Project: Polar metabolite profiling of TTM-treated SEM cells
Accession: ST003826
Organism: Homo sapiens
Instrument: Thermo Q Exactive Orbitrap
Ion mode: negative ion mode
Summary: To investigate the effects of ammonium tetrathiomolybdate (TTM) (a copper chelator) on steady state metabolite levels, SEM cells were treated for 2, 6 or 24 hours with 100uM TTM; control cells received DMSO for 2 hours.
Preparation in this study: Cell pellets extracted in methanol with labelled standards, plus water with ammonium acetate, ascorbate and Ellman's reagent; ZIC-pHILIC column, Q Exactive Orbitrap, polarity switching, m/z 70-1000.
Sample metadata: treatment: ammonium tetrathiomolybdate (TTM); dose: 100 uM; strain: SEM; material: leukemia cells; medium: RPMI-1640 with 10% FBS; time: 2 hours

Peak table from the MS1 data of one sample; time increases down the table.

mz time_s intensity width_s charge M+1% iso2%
88.985 725 6.0e5 14 - - -
366.927 725 4.3e5 31 - - -
226.035 725 3.5e5 44 - - -
204.023 725 2.9e5 12 - - -
208.018 725 2.8e5 36 - - -
316.067 725 2.2e5 26 - - -
366.067 726 7.4e5 18 - - -
247.045 726 6.2e5 46 - - -
259.008 726 2.0e5 40 - - -
244.046 727 2.9e6 15 1 14 -
338.988 727 2.0e6 22 - - -
184.025 727 9.8e5 52 - - -
210.004 727 2.4e5 25 - - -
207.014 729 3.7e6 20 - - -
111.008 729 2.3e6 29 - - -
193.023 729 7.3e5 40 - - -
110.024 729 5.7e5 34 - - -
265.056 729 2.7e5 52 - - -
419.083 729 2.7e5 39 - - -
388.965 730 2.5e5 16 - - -
334.041 731 2.6e5 12 - - -
183.012 731 2.4e5 23 - - -
604.069 731 2.3e5 16 - - -
307.011 732 3.7e6 5 - - -
245.993 732 3.4e6 7 - - -
205.035 732 3.3e6 41 1 9 -
335.006 732 3.1e6 6 - - -
235.045 732 2.2e6 20 1 8 -
304.995 732 1.2e6 7 - - -
262.024 732 1.1e6 8 - - -
291.016 732 9.9e5 6 - - -
353.053 732 9.4e5 6 - - -
261.005 732 8.5e5 5 - - -
351.037 732 8.2e5 5 - - -
257.981 732 7.6e5 5 - - -
191.028 732 3.1e5 15 - - -
304.011 732 2.5e5 30 - - -
394.986 732 2.1e5 13 - - -
507.079 733 4.3e5 22 - - -
453.088 734 1.0e6 31 - - -
197.976 734 3.5e5 31 - - -
477.088 734 2.6e5 48 - - -
191.027 734 2.2e5 12 - - -
175.024 737 3.1e6 24 1 8 -
353.072 737 1.1e6 28 - - -
285.025 737 7.5e5 27 - - -
389.985 737 3.0e5 46 - - -
197.009 738 2.4e6 18 1 8 -
278.015 738 1.8e6 28 1 11 -
157.014 738 8.5e5 27 - - -
296.025 738 5.6e5 39 - - -
155.035 738 5.1e5 22 - - -
310.988 738 4.8e5 21 - - -
294.993 738 4.8e5 38 - - -
360.970 738 3.5e5 38 - - -
154.014 739 1.7e6 39 - - -
390.981 739 1.1e6 44 - - -
302.051 739 8.3e5 25 - - -
206.030 739 4.1e5 28 - - -
286.056 739 2.4e5 61 - - -
262.952 739 2.3e5 25 - - -
432.078 739 2.0e5 21 - - -
245.030 740 3.0e6 18 1 12 -
215.019 740 1.5e6 16 1 12 -
375.057 740 1.2e6 42 - - -
357.046 740 6.6e5 110 - - -
289.056 740 5.7e5 28 - - -
264.035 740 2.7e5 33 - - -
465.088 740 2.7e5 38 - - -
356.062 740 2.6e5 45 - - -
339.046 740 2.5e5 14 - - -
372.970 740 2.4e5 27 - - -
410.094 741 9.1e5 19 1 17 -
386.072 741 3.1e5 35 - - -
133.014 743 2.4e6 6 - - -
143.035 743 2.7e5 67 - - -
354.047 743 2.5e5 129 - - -
420.078 743 2.3e5 54 - - -
246.990 744 2.6e6 4 - - -
337.022 744 1.1e6 5 - - -
233.011 744 9.9e5 4 - - -
330.046 745 2.3e6 17 1 11 -
237.025 745 2.2e6 19 1 9 -
263.021 745 1.9e6 4 - - -
421.062 745 1.1e6 39 1 14 -
152.989 745 6.4e5 51 - - -
198.986 745 4.1e5 20 - - -
110.991 745 3.5e5 24 - - -
378.067 745 2.9e5 44 - - -
151.993 745 2.9e5 27 - - -
154.995 745 2.3e5 18 - - -
304.078 745 2.2e5 9 - - -
208.025 745 2.1e5 33 - - -
313.004 746 2.2e6 161 1 7 -
458.902 746 1.8e6 20 - - -
405.067 746 6.5e5 58 - - -
297.025 746 6.1e5 131 - - -
197.977 746 4.8e5 26 - - -
108.004 746 4.7e5 28 - - -
204.015 746 4.4e5 13 - - -
461.057 746 3.1e5 22 - - -
93.034 746 2.8e5 367 - - -
122.991 746 2.7e5 34 - - -
161.045 746 2.6e5 44 - - -
230.030 746 2.5e5 32 - - -
167.035 746 2.2e5 132 - - -
286.919 747 6.0e5 31 - - -
259.045 747 6.0e5 64 - - -
136.994 747 4.8e5 28 - - -
390.067 747 2.8e5 91 - - -
125.006 747 2.6e5 29 - - -
157.050 747 2.1e5 68 - - -
177.004 749 9.6e5 14 - - -
229.035 749 8.2e5 29 - - -
187.024 749 5.5e5 47 - - -
302.023 749 3.5e5 24 - - -
183.029 749 3.4e5 46 - - -
139.993 749 2.3e5 28 - - -
219.968 749 2.1e5 17 - - -
133.014 750 3.4e6 14 - - -
213.004 750 6.9e5 33 - - -
182.993 750 3.9e5 27 - - -
459.905 750 3.2e5 21 - - -
164.983 750 2.6e5 20 - - -
460.899 751 8.4e5 20 1 24 -
369.067 751 3.8e5 25 - - -
288.917 751 3.3e5 38 - - -
383.083 751 2.8e5 33 - - -
257.030 752 1.1e6 48 - - -
273.061 752 5.1e5 24 - - -
372.057 753 1.4e6 18 1 17 -
168.030 753 5.0e5 197 - - -
193.035 753 4.9e5 50 - - -
256.046 753 2.0e5 67 - - -
161.009 754 2.3e6 14 - - -
127.003 754 1.2e6 18 - - -
307.048 754 2.7e5 9 - - -
164.028 754 2.3e5 45 - - -
301.020 756 2.6e6 46 - - -
267.014 756 3.8e5 76 - - -
276.044 756 3.6e5 30 - - -
271.045 756 3.3e5 45 - - -
283.045 756 3.3e5 60 - - -
229.958 756 3.3e5 24 - - -
73.029 756 2.4e5 55 - - -
140.035 756 2.0e5 235 - - -
260.041 757 6.0e5 24 - - -
269.030 757 3.7e5 106 - - -
185.045 757 2.7e5 48 - - -
313.056 757 2.2e5 63 - - -
337.022 758 2.9e6 8 - - -
257.981 758 2.8e6 5 - - -
353.053 758 2.5e6 5 - - -
217.035 758 1.2e6 29 - - -
308.980 758 8.6e5 5 - - -
259.984 758 8.5e5 5 - - -
295.885 758 7.8e5 5 - - -
276.987 758 5.4e5 9 - - -
292.037 758 5.1e5 5 - - -
427.052 758 4.9e5 5 - - -
297.882 758 4.9e5 7 - - -
149.009 758 4.2e5 7 - - -
397.041 758 3.5e5 8 - - -
290.022 758 3.3e5 15 - - -
350.072 758 2.0e5 30 - - -
201.004 759 3.5e6 13 1 9 -
219.014 759 3.3e6 13 1 7 -
275.040 759 2.9e6 28 - - -
304.031 759 1.2e6 15 - - -
300.036 759 8.4e5 78 - - -
198.040 759 5.6e5 49 - - -
142.998 759 4.7e5 12 - - -
331.066 759 3.8e5 26 - - -
152.035 759 3.8e5 63 - - -
416.083 759 3.7e5 38 - - -
139.003 759 3.5e5 53 - - -
196.025 759 3.3e5 35 - - -
141.019 759 3.0e5 136 - - -
285.061 759 2.6e5 44 - - -
356.008 759 2.2e5 19 - - -
326.051 759 2.1e5 48 - - -
317.051 760 3.5e6 22 1 12 -
240.014 760 1.8e6 15 1 10 -
321.046 760 1.7e6 66 1 24 -
333.046 760 1.4e6 130 - - -
233.030 760 1.2e6 37 - - -
171.030 760 6.8e5 51 - - -
378.048 760 5.8e5 34 - - -
139.040 760 4.1e5 13 - - -
312.036 760 3.3e5 77 - - -
314.051 760 2.9e5 84 - - -
439.073 760 2.4e5 89 - - -
185.009 763 3.6e5 67 - - -
442.017 763 2.6e5 25 - - -
124.004 763 2.0e5 130 - - -
252.999 764 4.7e5 24 - - -
543.966 764 3.9e5 17 - - -
228.999 764 3.6e5 20 - - -
475.072 764 2.3e5 104 - - -
309.046 765 3.5e6 31 - - -
352.052 767 1.3e6 38 - - -
276.072 769 1.5e6 17 - - -
320.062 769 1.2e6 19 1 17 -
339.057 769 5.9e5 53 - - -
228.015 769 4.6e5 25 - - -
310.049 769 3.6e5 28 - - -
145.014 770 3.1e6 17 1 6 -
87.009 770 1.6e6 19 - - -
579.027 770 3.0e5 14 - - -
112.988 771 1.5e6 14 - - -
170.993 771 9.0e5 15 - - -
130.998 771 2.4e5 13 - - -
295.030 772 6.8e5 27 - - -
371.062 772 3.1e5 28 - - -
188.995 772 2.2e5 14 - - -
188.997 772 2.2e5 11 - - -
371.025 773 1.2e6 20 1 17 -
507.079 773 7.0e5 15 - - -
340.031 773 4.5e5 35 - - -
396.970 773 3.5e5 25 - - -
477.069 773 2.6e5 20 - - -
391.052 775 2.3e6 33 1 14 -
353.036 775 1.1e6 17 - - -
268.009 775 8.4e5 76 - - -
379.052 775 8.2e5 61 - - -
321.966 775 2.3e5 33 - - -
409.062 776 4.0e5 59 - - -
506.082 776 2.3e5 18 - - -
124.040 776 2.3e5 193 - - -
291.035 777 1.7e6 69 - - -
341.015 777 1.2e6 21 - - -
347.062 777 7.8e5 95 - - -
136.040 777 4.4e5 37 - - -
250.028 777 3.3e5 21 - - -
254.030 778 8.1e5 20 1 18 -
181.014 779 1.4e6 65 - - -
360.056 779 3.9e5 66 - - -
271.009 780 2.0e6 21 1 14 -
255.014 780 7.6e5 33 - - -
224.020 780 4.3e5 66 - - -
177.040 780 3.5e5 13 - - -
414.067 780 2.7e5 111 - - -
342.018 780 2.3e5 19 - - -
306.046 782 6.1e5 28 1 23 -
180.030 782 5.7e5 37 - - -
211.024 782 4.0e5 45 - - -
213.040 782 3.1e5 35 - - -
237.003 782 2.9e5 28 - - -
451.073 782 2.8e5 124 - - -
384.057 782 2.6e5 119 - - -
402.067 782 2.1e5 110 - - -
322.041 783 3.7e5 31 - - -
262.056 783 2.6e5 20 - - -
268.993 784 2.1e5 31 - - -
235.009 786 2.9e6 20 1 9 -
276.036 786 2.1e6 15 1 8 -
232.046 786 1.6e6 15 1 11 -
263.040 786 1.1e6 30 1 14 -
327.035 786 6.8e5 119 - - -
225.999 788 5.7e5 18 - - -
325.041 788 4.9e5 66 - - -
309.035 788 4.2e5 34 - - -
261.025 789 2.7e6 40 1 12 -
239.019 789 4.2e5 194 - - -
155.035 789 4.1e5 53 - - -
430.062 789 2.2e5 99 - - -
189.040 790 6.7e5 15 - - -
415.051 790 3.2e5 96 - - -
311.040 790 3.0e5 78 - - -
169.014 791 6.2e5 89 - - -
158.993 791 2.8e5 13 - - -
164.028 791 2.5e5 17 - - -
215.019 792 9.3e5 15 - - -
143.976 792 5.1e5 14 - - -
369.046 792 2.8e5 97 - - -
341.051 792 2.6e5 153 - - -
366.067 792 2.4e5 32 - - -
393.067 793 1.5e6 18 1 13 -
187.966 793 1.3e6 14 - - -
204.999 795 1.7e6 14 - - -
132.030 795 5.7e5 14 - - -
364.991 796 2.5e6 5 1 16 -
257.981 796 1.2e6 5 - - -
307.048 796 7.5e5 5 - - -
307.012 796 4.9e5 5 - - -
337.021 796 4.5e5 5 - - -
283.009 796 4.2e5 66 - - -
155.000 796 3.7e5 13 - - -
277.037 796 3.2e5 17 - - -
320.033 796 2.4e5 6 - - -
174.040 796 2.3e5 44 - - -
397.062 796 2.2e5 70 - - -
228.999 797 6.6e5 15 - - -
204.015 797 4.7e5 13 - - -
314.999 797 4.2e5 17 - - -
218.030 797 2.6e5 15 - - -
297.036 797 2.5e5 21 - - -
213.004 798 1.8e6 15 1 12 -
403.052 798 9.1e5 87 - - -
367.052 798 7.9e5 45 - - -
130.014 798 2.2e5 18 - - -
267.035 798 2.2e5 17 - - -
201.999 799 3.3e5 18 - - -
270.025 801 9.7e5 31 - - -
316.031 801 9.3e5 31 - - -
463.072 801 3.0e5 61 - - -
388.051 801 2.9e5 39 - - -
292.067 801 2.0e5 20 - - -
315.035 802 1.4e6 38 - - -
370.041 802 6.3e5 22 - - -
355.031 802 4.3e5 109 - - -
346.041 802 2.7e5 83 - - -
399.056 802 2.7e5 124 - - -
296.041 802 2.3e5 104 - - -
360.029 802 2.1e5 30 - - -
350.036 804 4.2e5 22 - - -
149.009 805 3.5e5 41 - - -
174.988 806 6.9e5 14 - - -
376.051 806 3.0e5 30 - - -
304.039 806 2.4e5 78 - - -
359.025 808 1.3e6 39 - - -
262.020 808 3.1e5 31 - - -
265.019 809 2.7e6 14 - - -
187.024 809 2.1e6 19 - - -
361.041 809 9.8e5 96 - - -
154.998 809 8.8e5 31 - - -
394.062 809 4.6e5 21 - - -
286.020 809 3.2e5 100 - - -
400.051 809 3.1e5 97 - - -
396.969 811 3.4e5 26 - - -
285.036 811 2.2e5 32 - - -
418.062 812 2.4e5 35 - - -
266.023 812 2.2e5 13 - - -
210.004 814 2.5e6 14 1 9 -
331.030 814 2.1e6 28 1 13 -
166.014 814 1.4e6 15 - - -
419.046 814 1.1e6 44 1 17 -
175.024 814 9.9e5 24 - - -
199.024 814 5.4e5 103 - - -
377.036 814 4.9e5 99 - - -
383.025 814 4.9e5 17 - - -
449.057 814 4.2e5 91 - - -
365.036 814 3.9e5 73 - - -
445.062 814 3.9e5 60 - - -
251.040 814 3.7e5 17 - - -
431.046 814 3.7e5 79 - - -
364.051 814 3.5e5 26 - - -
395.046 814 2.8e5 20 - - -
266.030 814 2.7e5 22 - - -
487.072 814 2.6e5 31 - - -
281.030 814 2.4e5 117 - - -
467.067 814 2.4e5 38 - - -
413.036 814 2.3e5 115 - - -
309.025 814 2.2e5 102 - - -
140.983 815 2.7e6 13 1 5 -
225.004 815 2.1e6 24 1 10 -
373.041 815 2.0e6 35 1 14 -
240.051 815 1.8e6 12 1 10 -
287.004 815 9.3e5 15 1 14 -
122.024 815 7.2e5 25 - - -
292.031 815 5.1e5 40 - - -
110.024 815 5.0e5 21 - - -
433.062 815 4.9e5 106 - - -
385.041 815 4.8e5 91 - - -
284.041 815 3.6e5 19 - - -
364.026 815 3.4e5 14 - - -
502.012 815 2.5e5 18 - - -
310.020 815 2.3e5 90 - - -
424.035 815 2.0e5 18 - - -
342.044 816 1.5e6 17 1 15 -
343.030 816 7.6e5 129 - - -
216.051 816 4.7e5 15 - - -
210.992 818 4.1e5 11 - - -
159.527 818 3.2e5 17 - - -
284.004 818 2.7e5 17 - - -
447.041 818 2.2e5 83 - - -
282.025 819 5.5e5 21 - - -
321.026 821 3.5e6 7 - - -
257.981 821 3.3e6 5 - - -
350.041 821 2.2e6 8 - - -
353.053 821 2.1e6 7 - - -
381.048 821 1.4e6 6 - - -
136.033 821 1.4e6 8 - - -
259.984 821 1.2e6 6 - - -
397.963 821 9.4e5 8 - - -
308.981 821 8.2e5 5 - - -
276.987 821 7.1e5 5 - - -
337.021 821 5.7e5 8 - - -
394.991 821 5.4e5 9 - - -
321.001 821 5.1e5 9 - - -
293.015 821 4.5e5 60 - - -
394.938 821 4.5e5 8 - - -
260.992 821 3.6e5 13 - - -
319.012 821 3.4e5 7 - - -
334.049 821 3.0e5 9 - - -
118.004 821 2.7e5 20 - - -
137.035 821 2.6e5 80 - - -
209.976 821 2.5e5 11 - - -
164.028 821 2.0e5 8 - - -
355.051 822 5.3e5 17 - - -
